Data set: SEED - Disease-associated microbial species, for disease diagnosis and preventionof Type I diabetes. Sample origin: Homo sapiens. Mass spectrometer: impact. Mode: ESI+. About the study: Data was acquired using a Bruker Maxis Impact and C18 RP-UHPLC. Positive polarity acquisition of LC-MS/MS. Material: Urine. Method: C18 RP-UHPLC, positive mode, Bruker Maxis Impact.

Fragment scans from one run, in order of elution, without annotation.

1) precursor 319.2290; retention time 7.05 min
105.035 9
149.014 7
149.062 17
150.065 11
161.066 5
181.056 5
183.081 6
189.047 7
207.058 9
215.025 5
247.089 6
273.100 8
277.100 5
303.186 10
317.200 7
319.230 100

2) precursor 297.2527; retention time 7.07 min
67.057 5
69.073 4
71.090 5
79.058 8
81.073 22
83.052 3
83.088 10
93.072 13
95.089 30
97.067 5
97.104 4
107.089 13
109.105 21
111.085 4
113.063 3
121.105 11
135.121 13
141.132 4
153.132 26
169.165 29
170.168 4
183.145 100
184.147 11
195.182 3
215.029 4
233.237 4
251.246 15
252.248 4

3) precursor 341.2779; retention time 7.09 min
95.052 1
105.037 41
106.039 3
145.104 1
163.039 2
163.081 39
164.083 3
174.076 1
207.060 2
217.083 1
233.074 1
245.093 1
251.085 3
255.101 1
273.109 2
277.108 1
303.194 3
321.133 2
339.122 1
339.225 3
341.278 100

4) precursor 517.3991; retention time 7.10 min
89.065 1
133.094 1
144.086 1
177.124 1
515.349 1
515.391 1
517.402 100

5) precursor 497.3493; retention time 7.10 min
85.107 1
89.065 2
121.072 1
133.095 4
144.086 1
177.121 3
233.087 1
241.231 3
251.097 1
415.206 1
433.221 1
451.231 1
472.329 1
477.328 1
494.342 12
494.842 9
495.336 5
495.652 2
497.350 100

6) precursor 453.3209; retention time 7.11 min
85.106 2
89.064 5
133.096 3
177.119 2
207.067 2
233.083 2
241.231 5
251.097 3
275.128 1
277.115 3
353.220 3
371.232 4
375.224 1
427.343 1
428.297 2
428.796 1
450.312 27
450.815 22
451.252 1
451.318 9
453.321 100

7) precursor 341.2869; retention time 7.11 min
81.075 1
93.076 1
95.090 2
105.040 34
106.043 3
145.027 1
163.040 2
163.086 32
164.087 2
167.076 1
181.053 1
183.090 1
189.053 1
205.102 1
207.070 3
215.038 1
233.087 2
251.100 3
259.100 2
267.067 1
273.118 2
277.110 2
303.202 3
321.141 1
321.226 1
335.208 2
339.242 12
341.287 100

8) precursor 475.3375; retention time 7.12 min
89.065 1
133.095 1
472.329 6
472.831 5
473.376 100
475.338 42

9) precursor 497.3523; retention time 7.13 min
85.107 1
89.065 3
133.095 3
144.087 1
166.102 1
177.125 2
233.086 1
241.233 2
251.098 1
277.114 1
319.158 1
331.196 1
333.213 1
415.211 1
433.221 1
494.343 12
494.847 8
495.343 5
495.656 1
497.352 100

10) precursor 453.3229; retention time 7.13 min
71.090 1
85.106 2
89.065 4
133.095 3
144.088 1
177.127 1
207.069 2
233.085 1
241.232 3
251.097 3
275.125 1
277.113 3
321.142 1
353.223 1
365.172 1
371.238 1
428.301 2
428.802 1
450.315 28
450.817 20
451.318 7
451.820 2
453.324 100

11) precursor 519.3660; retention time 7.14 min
85.107 1
89.066 2
133.095 2
144.086 1
177.124 2
184.085 1
251.098 1
333.210 1
516.359 9
516.860 7
517.404 68
519.367 100

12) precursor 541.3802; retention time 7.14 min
85.107 1
89.065 2
133.095 3
144.086 2
166.101 1
177.124 2
241.232 2
251.098 1
289.181 1
333.210 1
375.223 1
419.251 1
538.373 8
538.876 5
539.370 3
539.681 1
539.877 1
541.381 100

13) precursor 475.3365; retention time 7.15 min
89.065 3
133.094 4
144.087 2
177.122 2
251.097 2
277.112 1
333.211 1
450.310 1
472.328 19
472.829 13
473.374 100
473.836 1
475.336 100

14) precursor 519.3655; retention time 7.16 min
85.107 1
89.065 2
133.094 3
144.086 1
166.101 1
177.123 2
221.154 1
233.086 1
251.096 1
289.179 1
333.207 1
375.220 1
494.340 1
516.357 10
516.859 7
517.402 46
517.862 1
519.366 100

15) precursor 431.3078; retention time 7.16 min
133.094 2
207.066 2
233.086 2
251.095 2
277.114 3
406.285 2
406.784 1
428.298 19
428.800 19
429.346 100
429.802 1
431.309 30

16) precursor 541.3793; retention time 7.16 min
85.107 1
89.065 2
133.094 4
144.086 1
166.102 1
177.124 2
188.115 1
241.231 2
251.095 1
289.180 1
331.192 1
333.207 1
363.185 1
525.320 1
538.370 9
538.873 6
539.366 3
539.688 1
539.876 1
541.380 100

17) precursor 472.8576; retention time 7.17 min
71.090 18
85.107 18
89.065 84
133.094 100
144.086 25
159.127 15
177.124 49
207.068 21
221.061 20
233.085 30
251.096 44
277.113 35
289.177 20
333.209 19
375.221 26
377.241 15
450.314 37
450.810 26
470.362 15

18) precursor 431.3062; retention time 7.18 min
89.065 2
133.094 3
177.123 1
207.067 4
233.084 3
251.096 4
271.145 1
277.110 3
309.296 1
321.139 1
353.225 1
365.170 1
371.232 1
406.280 3
406.783 3
407.286 1
428.297 31
428.799 32
429.344 100
429.801 2
431.305 44

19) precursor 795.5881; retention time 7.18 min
793.573 2
795.589 100

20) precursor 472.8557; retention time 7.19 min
71.091 16
85.106 20
89.065 87
133.094 100
144.085 37
154.096 20
166.100 21
177.123 65
218.112 16
221.153 20
233.082 31
251.096 37
277.111 58
289.176 19
321.142 24
333.207 24
371.235 16
450.310 44
470.316 18
471.322 33

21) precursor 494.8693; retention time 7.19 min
85.106 16
89.064 70
133.094 100
144.085 26
166.101 20
177.122 48
207.066 15
221.151 17
233.084 14
241.229 15
251.096 22
277.112 32
333.208 33
377.235 15
419.245 17
472.325 19
481.287 16
492.334 31
492.833 25
493.332 17

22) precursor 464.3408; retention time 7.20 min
85.106 27
89.065 96
133.094 100
177.124 46
186.101 17
199.109 18
207.066 24
233.085 21
251.095 66
277.115 28
289.177 23
294.333 30
333.208 23
337.181 22
377.239 18
415.209 39
433.218 58
434.223 25
439.288 48
439.788 32
451.235 20
461.317 22
462.311 17

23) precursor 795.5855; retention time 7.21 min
793.568 1
795.586 100

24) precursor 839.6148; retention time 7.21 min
133.093 1
837.596 1
839.615 100

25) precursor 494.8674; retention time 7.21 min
85.105 21
89.065 89
133.094 100
144.086 44
166.100 20
177.123 63
207.066 30
221.151 34
233.082 21
241.230 16
251.094 39
277.111 42
289.178 33
333.209 35
419.247 21
472.321 27
472.829 21
492.323 73
492.831 41
493.268 19
493.331 26

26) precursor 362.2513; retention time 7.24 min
105.038 3
161.074 6
163.036 5
163.082 2
181.047 5
183.089 5
189.054 5
196.096 2
205.103 3
207.065 18
225.077 4
227.116 5
233.081 12
249.133 4
251.095 18
252.097 3
252.180 3
275.204 2
277.111 15
278.114 2
293.211 2
296.214 2
303.128 3
321.139 9
340.237 13
340.738 6
353.218 2
362.252 100

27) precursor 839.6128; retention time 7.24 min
133.094 1
837.596 2
839.614 100

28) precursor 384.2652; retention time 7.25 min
161.073 3
163.036 4
174.082 3
181.050 4
183.089 5
189.054 5
196.093 2
205.097 2
207.066 12
218.112 2
225.075 3
227.117 2
233.084 13
251.094 22
252.101 2
252.181 3
274.196 2
277.112 14
293.158 4
321.137 6
339.245 2
340.234 2
345.246 2
362.252 11
362.753 5
363.256 2
365.168 6
384.267 100

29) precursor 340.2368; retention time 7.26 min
95.090 7
105.039 21
139.059 3
141.100 3
145.024 2
161.075 6
163.035 9
163.084 12
181.049 5
183.088 8
187.143 3
189.054 8
205.101 7
207.066 21
208.069 3
227.116 5
233.083 15
249.131 5
251.094 24
252.098 3
252.180 3
274.196 3
277.111 22
303.129 4
318.223 13
318.725 5
321.138 9
340.237 100

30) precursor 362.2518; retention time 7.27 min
105.039 3
161.074 5
163.037 6
163.084 4
181.048 4
183.087 6
189.053 5
205.102 3
207.065 12
225.078 4
227.116 4
233.082 13
249.131 3
251.094 20
252.096 3
271.144 3
277.112 16
278.115 2
295.123 3
296.209 2
303.127 3
318.226 3
321.141 8
340.239 15
340.740 5
345.253 4
353.216 2
362.251 100
